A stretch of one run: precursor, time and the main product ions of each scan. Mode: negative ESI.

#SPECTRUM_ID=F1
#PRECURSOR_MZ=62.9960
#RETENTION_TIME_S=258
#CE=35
- 62.9962, 100

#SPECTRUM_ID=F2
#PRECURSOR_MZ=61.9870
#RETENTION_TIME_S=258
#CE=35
- 60.9919, 1
- 61.9872, 100
- 61.9952, 36

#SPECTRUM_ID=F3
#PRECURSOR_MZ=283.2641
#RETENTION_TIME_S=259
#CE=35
- 219.9645, 1
- 283.2642, 100

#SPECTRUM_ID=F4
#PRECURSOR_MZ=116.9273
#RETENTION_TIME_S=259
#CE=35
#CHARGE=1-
- 55.9292, 1
- 73.0284, 3
- 90.0086, 1
- 95.9950, 1
- 99.0953, 1
- 99.9247, 21
- 116.9275, 100

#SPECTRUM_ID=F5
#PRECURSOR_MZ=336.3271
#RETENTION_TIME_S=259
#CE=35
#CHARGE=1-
- 58.0286, 3
- 75.9106, 2
- 78.9505, 2
- 99.9366, 2
- 109.9238, 2
- 223.0630, 5
- 274.8809, 4
- 308.3069, 2
- 310.0041, 2
- 317.8908, 2
- 336.3275, 100

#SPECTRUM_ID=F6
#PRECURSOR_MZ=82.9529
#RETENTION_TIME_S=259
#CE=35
- 66.9580, 5
- 82.9529, 100

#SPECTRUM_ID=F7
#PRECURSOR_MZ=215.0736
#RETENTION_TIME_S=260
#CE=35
- 64.9691, 1
- 65.9570, 10
- 66.9648, 22
- 85.0283, 2
- 92.0493, 2
- 93.0527, 4
- 114.9351, 1
- 138.0387, 3
- 139.0419, 2
- 142.9965, 4
- 143.9998, 5
- 144.0082, 4
- 147.0999, 9
- 149.1156, 14
- 158.0074, 2
- 159.0107, 2
- 171.0192, 1
- 215.0736, 100

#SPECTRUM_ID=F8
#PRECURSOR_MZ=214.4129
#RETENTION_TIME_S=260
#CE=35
- 63.9613, 7
- 64.9691, 12
- 65.9570, 48
- 66.9649, 100
- 92.0494, 28
- 93.0333, 3
- 93.0527, 4
- 136.0231, 4
- 138.0385, 19
- 142.9964, 38
- 146.0966, 37
- 147.0998, 3
- 148.1122, 56
- 149.1153, 5
- 150.1189, 6
- 158.0075, 18

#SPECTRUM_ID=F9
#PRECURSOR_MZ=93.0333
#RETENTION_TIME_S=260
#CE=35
- 65.0133, 1
- 65.0384, 1
- 65.9973, 1
- 73.0104, 4
- 74.9896, 1
- 76.0991, 1
- 93.0334, 100

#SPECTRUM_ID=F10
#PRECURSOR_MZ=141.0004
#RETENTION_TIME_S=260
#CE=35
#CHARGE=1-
- 63.9611, 100
- 74.9926, 44
- 93.0335, 20
- 141.0005, 100

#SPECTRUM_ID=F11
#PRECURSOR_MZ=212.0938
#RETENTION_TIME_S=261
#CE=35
- 63.9612, 45
- 64.9691, 100
- 92.0493, 27
- 93.0334, 3
- 134.0274, 3
- 136.0428, 22
- 141.0006, 40
- 146.0966, 38
- 148.1122, 59
- 156.0116, 20

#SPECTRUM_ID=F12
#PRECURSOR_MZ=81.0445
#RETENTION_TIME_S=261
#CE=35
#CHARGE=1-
- 64.0181, 6
- 65.0133, 19
- 78.9578, 1
- 81.0446, 100

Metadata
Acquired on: Q Exactive
Sample: treatment: 13C7,15N-labelled homarine; material: marine particulate matter on filter; dose: 90 nM; time: 24 hours; method: HILIC negative mode DDA; setting: Puget Sound seawater, 8 m depth, summer; latitude and longitude as deposited: 48.15 N, 123.01 W
Dataset: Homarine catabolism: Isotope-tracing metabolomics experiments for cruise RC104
